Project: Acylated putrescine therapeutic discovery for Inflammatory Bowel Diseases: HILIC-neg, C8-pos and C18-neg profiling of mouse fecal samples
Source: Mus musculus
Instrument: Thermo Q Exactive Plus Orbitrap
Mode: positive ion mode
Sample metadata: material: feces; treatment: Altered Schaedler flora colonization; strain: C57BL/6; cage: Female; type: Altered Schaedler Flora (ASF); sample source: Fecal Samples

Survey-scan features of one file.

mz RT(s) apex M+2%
684.204 571 4.2e6 46
730.575 572 1.5e6 13
868.686 573 4.7e6 17
846.704 573 3.4e6 16
669.544 574 2.0e6 -
664.588 574 1.3e6 11
579.535 575 3.9e6 8
619.528 577 1.1e7 8
628.588 577 1.4e6 11
635.502 577 1.2e6 11
614.573 577 6.9e6 10
601.517 579 1.3e6 -
645.544 584 3.2e6 10
640.588 584 2.0e6 10
360.324 589 2.9e6 -
690.638 594 1.3e6 10
647.460 598 1.5e7 11
607.567 598 1.4e6 11
647.559 601 4.6e6 11
642.604 601 2.9e6 11
823.643 603 1.3e6 16
861.659 604 1.3e6 19
758.223 606 2.5e6 57
837.659 612 4.0e6 16
832.704 612 2.1e6 17
672.627 617 1.5e6 18
650.645 617 3.3e6 13
744.594 619 1.4e6 17
893.722 627 1.8e6 21
888.767 628 1.4e6 -
562.536 628 4.9e6 10
545.509 628 1.2e6 -
819.627 629 3.5e6 18
814.672 629 3.3e6 18
934.749 631 4.3e6 -
832.242 640 1.5e6 69
948.764 642 4.5e6 -
817.611 646 2.4e6 17
812.656 646 2.1e6 19
841.610 661 1.2e6 20
833.584 661 1.6e6 27
812.656 661 3.6e7 18
817.611 661 1.7e7 18
795.629 661 7.4e6 18
826.671 661 6.3e6 18
892.739 663 3.4e6 22
897.695 663 2.0e6 22
906.261 671 1.2e6 74
868.740 671 1.2e6 20
894.755 676 3.1e7 20
899.710 677 1.4e7 20
908.770 677 3.2e6 22
915.684 677 2.3e6 27
844.739 679 1.4e6 19
870.755 684 2.2e7 19
875.710 684 1.1e7 18
884.771 684 2.3e6 21
891.684 684 1.9e6 24
766.650 685 1.8e6 17
820.739 687 1.8e6 20
918.702 688 1.9e6 -
896.770 689 1.5e8 21
901.725 689 2.6e7 21
910.785 689 9.7e6 21
917.699 689 3.1e6 -
904.735 690 1.3e6 -
846.755 692 5.7e6 19
851.710 693 2.3e6 20
682.650 693 1.7e6 13
796.739 696 2.2e6 -
877.725 696 2.3e7 -
893.699 696 2.7e6 24
316.321 696 1.3e6 -
879.732 697 4.6e6 -
872.770 697 1.1e8 20
886.785 697 7.7e6 20
880.716 697 4.3e6 21
980.278 699 1.2e6 82
822.755 700 2.3e6 19
920.718 702 1.3e6 -
898.786 702 9.8e7 21
903.741 702 2.0e7 21
912.801 702 6.9e6 24
919.714 703 2.3e6 -
848.770 705 3.3e7 18
854.729 705 5.1e6 -
862.785 705 2.7e6 17
853.725 706 8.6e6 -
855.732 706 1.6e6 -
886.786 706 1.4e6 -
924.801 706 1.2e6 23
666.619 708 2.6e6 -
671.574 708 1.4e6 11
369.352 708 1.6e6 5
888.801 710 5.1e6 20
874.786 710 6.3e7 19
879.741 710 1.8e7 20
895.715 710 2.3e6 -
226.180 711 2.2e6 -
697.590 713 2.4e6 -
395.367 713 1.7e6 -
692.634 713 4.7e6 14
829.726 713 1.6e6 17
698.593 714 1.3e6 -
824.771 714 5.5e6 18
900.802 716 6.3e7 20
905.757 716 1.7e7 20
914.817 716 5.1e6 20
921.730 716 2.1e6 23
706.650 716 2.5e6 -
409.383 716 2.4e6 6
850.786 719 1.2e7 19
680.634 719 5.5e6 13
855.741 719 4.0e6 -
383.367 719 3.3e6 6
685.589 719 2.7e6 14
926.817 720 3.9e6 22
931.773 720 1.9e6 21
876.802 724 2.2e7 19
882.761 724 5.2e6 -
890.817 724 2.0e6 22
881.757 725 9.1e6 -
883.764 725 1.7e6 5
897.731 725 1.3e6 -
720.665 728 1.6e6 18
423.399 728 1.4e6 -
902.818 730 2.0e7 21
694.650 730 1.6e7 14
397.383 730 1.0e7 5
907.773 730 7.5e6 20
700.608 730 3.9e6 5
916.833 730 1.8e6 20
708.665 730 2.5e6 14
699.605 731 7.9e6 -
682.650 731 1.3e6 14
852.802 734 1.9e6 -
928.834 735 2.7e6 23
933.789 735 1.5e6 25
878.818 739 3.1e6 -
883.773 740 1.6e6 21
701.621 743 2.4e6 -
696.666 743 2.6e6 14
904.834 745 4.6e6 20
909.789 745 2.4e6 20
397.383 750 2.7e6 -
930.850 751 1.6e6 21
369.384 794 1.8e6 -
288.290 802 3.9e6 -
296.220 809 1.4e6 -
360.324 810 3.2e6 -
282.905 816 1.5e6 -
242.211 818 5.6e6 -
256.264 847 2.7e6 -
